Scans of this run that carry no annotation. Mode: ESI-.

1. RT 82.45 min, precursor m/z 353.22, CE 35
(259.29,264)
(267.11,46)
(285.14,40)
(305.44,42)
(307.26,55)
(309.31,61)
(335.31,999)
(337.26,370)

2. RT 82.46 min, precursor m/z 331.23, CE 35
(313.37,999)

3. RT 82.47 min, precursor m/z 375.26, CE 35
(255.24,102)
(283.08,62)
(284.88,87)
(295.33,41)
(329.22,74)
(333.31,41)
(337.17,60)
(339.32,140)
(341.53,57)
(343.26,351)
(355.27,137)
(356.28,194)
(357.19,999)
(357.84,41)
(359.63,46)

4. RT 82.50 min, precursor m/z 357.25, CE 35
(323.27,121)
(339.30,999)
(341.25,158)

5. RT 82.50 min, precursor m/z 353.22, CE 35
(259.28,231)
(295.26,49)
(317.50,40)
(335.29,999)
(337.36,155)

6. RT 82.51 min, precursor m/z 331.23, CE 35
(313.29,999)

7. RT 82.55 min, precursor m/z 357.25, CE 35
(257.17,46)
(313.20,62)
(321.27,40)
(323.28,90)
(339.30,999)
(341.45,156)

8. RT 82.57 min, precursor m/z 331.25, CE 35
(313.29,999)

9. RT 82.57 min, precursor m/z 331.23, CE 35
(313.33,999)

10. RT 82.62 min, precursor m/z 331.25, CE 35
(313.27,999)

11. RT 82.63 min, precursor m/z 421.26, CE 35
(137.06,42)
(186.83,49)
(225.23,106)
(231.03,64)
(240.03,112)
(305.34,59)
(325.33,567)
(336.76,49)
(339.34,200)
(341.25,48)
(352.92,154)
(357.28,999)
(372.72,102)
(375.16,374)
(377.27,333)
(378.39,59)
(385.31,110)
(389.23,46)
(394.45,52)
(402.04,46)
(403.33,927)
(405.15,45)
(412.23,73)

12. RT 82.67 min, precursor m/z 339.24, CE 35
(183.05,279)
(271.04,40)
(295.15,74)
(321.27,999)
(323.40,203)

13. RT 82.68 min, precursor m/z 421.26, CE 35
(237.09,68)
(245.19,58)
(279.28,88)
(291.28,79)
(297.25,55)
(307.67,97)
(321.11,92)
(325.38,378)
(339.33,160)
(343.35,115)
(353.39,245)
(357.41,353)
(375.10,323)
(377.44,55)
(385.16,72)
(387.36,96)
(389.26,202)
(391.10,63)
(392.91,44)
(394.26,51)
(401.13,43)
(403.33,999)
(405.26,75)
(406.31,53)
(407.11,74)
(412.90,72)

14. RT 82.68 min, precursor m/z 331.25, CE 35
(313.33,999)

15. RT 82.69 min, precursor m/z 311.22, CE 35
(99.06,67)
(182.99,999)
(183.93,199)
(196.97,85)
(198.16,71)
(239.23,58)
(247.32,56)
(249.26,137)
(267.39,267)
(293.26,851)
(311.13,87)

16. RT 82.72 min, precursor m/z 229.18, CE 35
(98.97,73)
(161.06,46)
(165.25,93)
(167.12,58)
(168.93,164)
(171.25,50)
(183.15,751)
(185.07,66)
(188.11,50)
(193.19,181)
(199.06,102)
(200.98,143)
(209.21,75)
(211.00,999)
(213.08,174)

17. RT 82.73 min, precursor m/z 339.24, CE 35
(183.02,192)
(295.30,43)
(321.24,999)
(323.27,165)

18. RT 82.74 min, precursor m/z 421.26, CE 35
(196.82,94)
(241.19,52)
(273.28,53)
(307.28,50)
(307.90,73)
(309.06,41)
(325.23,324)
(335.97,46)
(339.32,157)
(341.42,138)
(352.91,53)
(357.42,312)
(375.05,298)
(375.95,57)
(376.75,96)
(377.57,117)
(384.24,46)
(389.14,183)
(403.17,999)
(404.33,40)
(410.84,86)

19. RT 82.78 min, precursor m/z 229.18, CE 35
(134.86,75)
(141.05,53)
(160.07,47)
(167.07,91)
(183.13,340)
(185.13,206)
(211.08,999)
(213.21,65)

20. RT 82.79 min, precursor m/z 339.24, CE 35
(183.00,265)
(295.35,57)
(321.31,999)
(323.40,250)

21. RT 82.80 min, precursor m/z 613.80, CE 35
(268.81,154)
(300.97,219)
(400.06,298)
(405.46,217)
(413.16,267)
(442.85,334)
(517.54,139)
(526.63,636)
(528.91,102)
(584.10,191)
(595.07,760)
(596.43,999)

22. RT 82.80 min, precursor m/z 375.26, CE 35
(231.01,63)
(267.27,94)
(285.07,50)
(297.29,52)
(311.79,65)
(329.01,136)
(331.29,53)
(339.18,177)
(341.38,143)
(343.35,299)
(355.14,87)
(357.26,999)

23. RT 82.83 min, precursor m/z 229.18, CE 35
(92.79,89)
(183.18,905)
(185.22,202)
(187.00,56)
(211.12,999)
(213.14,245)
(226.85,62)

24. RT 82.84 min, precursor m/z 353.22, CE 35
(259.31,222)
(309.46,75)
(334.72,90)
(335.38,999)
(336.21,53)
(337.34,183)

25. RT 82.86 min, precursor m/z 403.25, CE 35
(263.31,53)
(315.28,42)
(339.48,155)
(355.93,84)
(357.14,461)
(359.01,107)
(360.07,75)
(367.27,138)
(385.16,999)
(387.54,225)

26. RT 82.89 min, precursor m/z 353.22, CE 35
(259.18,142)
(335.25,999)
(337.25,220)

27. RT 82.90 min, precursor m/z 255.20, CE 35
(82.85,47)
(153.26,50)
(171.14,49)
(183.32,130)
(195.08,115)
(209.07,58)
(211.20,637)
(225.34,50)
(237.25,999)

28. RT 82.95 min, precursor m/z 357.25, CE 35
(285.35,65)
(323.30,87)
(339.29,999)
(341.33,105)

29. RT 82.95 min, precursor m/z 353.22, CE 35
(259.35,119)
(309.38,55)
(335.25,999)
(337.32,153)

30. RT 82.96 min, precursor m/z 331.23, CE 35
(313.27,999)

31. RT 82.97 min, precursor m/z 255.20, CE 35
(152.88,45)
(171.12,42)
(183.29,77)
(209.29,73)
(211.10,671)
(213.06,72)
(227.11,67)
(236.55,108)
(237.21,999)
(238.14,60)
(239.30,50)

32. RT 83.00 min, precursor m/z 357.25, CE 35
(313.36,44)
(323.34,126)
(339.24,999)
(341.25,125)

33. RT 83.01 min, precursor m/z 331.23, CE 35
(313.26,999)

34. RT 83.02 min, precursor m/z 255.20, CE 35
(112.95,84)
(183.25,43)
(185.33,43)
(193.16,48)
(195.25,63)
(209.16,43)
(211.12,667)
(227.09,53)
(237.12,999)
(239.12,46)

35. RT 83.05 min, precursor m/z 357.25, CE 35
(285.29,58)
(299.38,46)
(323.29,118)
(339.29,999)
(341.33,135)

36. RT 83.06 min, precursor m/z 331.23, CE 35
(313.27,999)

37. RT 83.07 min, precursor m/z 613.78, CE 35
(303.13,110)
(338.17,466)
(343.29,93)
(347.80,92)
(353.40,406)
(369.16,92)
(397.17,217)
(425.91,260)
(480.16,181)
(495.65,369)
(510.59,281)
(517.53,429)
(521.87,140)
(527.04,313)
(539.30,115)
(545.27,159)
(549.98,243)
(553.66,383)
(567.26,471)
(568.66,140)
(570.41,345)
(577.34,200)
(578.56,213)
(582.77,99)
(595.40,999)
(596.15,787)
(599.08,271)
(613.87,193)

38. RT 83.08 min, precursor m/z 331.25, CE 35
(313.27,999)

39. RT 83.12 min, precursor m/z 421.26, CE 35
(153.76,62)
(193.26,56)
(223.07,54)
(245.28,70)
(260.26,61)
(269.43,68)
(283.24,47)
(285.11,45)
(298.93,58)
(325.26,220)
(339.23,52)
(341.25,151)
(343.48,51)
(353.23,258)
(357.43,663)
(359.43,59)
(375.05,103)
(376.20,63)
(376.98,46)
(385.23,50)
(389.46,54)
(401.58,44)
(403.32,999)
(415.31,58)

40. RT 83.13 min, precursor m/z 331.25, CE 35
(313.32,999)

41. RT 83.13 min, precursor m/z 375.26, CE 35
(169.13,73)
(283.35,58)
(293.27,48)
(315.07,45)
(317.03,57)
(319.25,46)
(329.13,255)
(331.11,210)
(339.36,85)
(343.34,304)
(357.29,999)
(358.33,68)
(359.23,137)

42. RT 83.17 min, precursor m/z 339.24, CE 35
(182.97,165)
(295.34,86)
(321.29,999)
(323.34,139)

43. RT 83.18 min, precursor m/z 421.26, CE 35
(137.03,52)
(142.99,145)
(157.10,61)
(217.07,42)
(227.43,48)
(237.17,132)
(283.50,51)
(311.16,51)
(321.11,42)
(325.41,438)
(333.79,45)
(339.23,495)
(341.42,205)
(351.13,91)
(353.04,121)
(357.38,837)
(361.44,79)
(363.55,56)
(374.88,550)
(377.36,390)
(378.18,248)
(378.93,160)
(379.60,190)
(383.27,116)
(384.75,56)
(385.37,205)
(403.31,999)
(421.11,102)

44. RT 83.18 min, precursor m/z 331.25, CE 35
(313.27,999)

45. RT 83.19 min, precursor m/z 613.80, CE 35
(193.12,179)
(241.55,283)
(300.12,264)
(325.10,230)
(351.10,312)
(353.28,530)
(357.62,378)
(360.99,243)
(371.07,205)
(373.65,177)
(406.27,177)
(466.23,221)
(469.31,227)
(471.39,321)
(509.53,293)
(514.31,208)
(539.31,181)
(541.39,559)
(546.28,722)
(551.56,268)
(552.89,384)
(567.26,999)
(568.22,292)
(569.26,322)
(570.07,260)
(595.18,540)
(596.44,688)
(604.96,871)

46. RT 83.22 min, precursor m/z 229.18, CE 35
(92.96,69)
(98.92,83)
(109.02,77)
(125.19,131)
(127.05,133)
(129.97,86)
(146.10,78)
(155.08,49)
(157.10,52)
(166.96,52)
(169.08,158)
(183.13,384)
(184.94,387)
(209.07,109)
(211.11,999)
(213.04,101)

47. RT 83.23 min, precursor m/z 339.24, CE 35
(183.03,227)
(183.99,43)
(295.12,45)
(321.26,999)
(323.36,125)

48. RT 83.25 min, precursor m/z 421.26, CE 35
(152.98,98)
(187.44,45)
(241.18,60)
(246.23,50)
(264.44,64)
(269.25,70)
(290.26,47)
(319.19,63)
(320.40,77)
(325.30,346)
(331.63,58)
(339.33,286)
(343.45,87)
(352.99,114)
(357.44,366)
(374.86,323)
(376.98,187)
(377.97,160)
(383.66,63)
(385.12,124)
(403.31,999)
(407.14,88)

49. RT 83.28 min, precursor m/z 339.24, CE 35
(182.97,233)
(295.28,50)
(321.26,999)
(323.28,232)

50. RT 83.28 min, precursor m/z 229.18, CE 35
(74.78,51)
(157.10,105)
(161.08,43)
(167.19,218)
(170.95,109)
(183.12,302)
(185.01,177)
(209.15,122)
(211.06,999)
(212.02,57)

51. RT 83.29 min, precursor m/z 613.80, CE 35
(185.14,56)
(265.46,56)
(296.90,346)
(297.55,90)
(331.36,207)
(337.44,98)
(339.05,104)
(357.29,103)
(397.23,72)
(441.27,93)
(471.44,216)
(482.78,163)
(506.83,380)
(523.52,295)
(525.20,51)
(528.14,72)
(530.09,88)
(546.20,231)
(551.40,52)
(567.03,636)
(567.74,70)
(568.34,213)
(569.08,586)
(585.07,61)
(595.52,999)
(596.28,190)
(604.16,116)
(613.59,368)

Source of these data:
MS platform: LTQ-FT (Thermo Fisher Scientific)
Sample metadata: a blank or control run
Title: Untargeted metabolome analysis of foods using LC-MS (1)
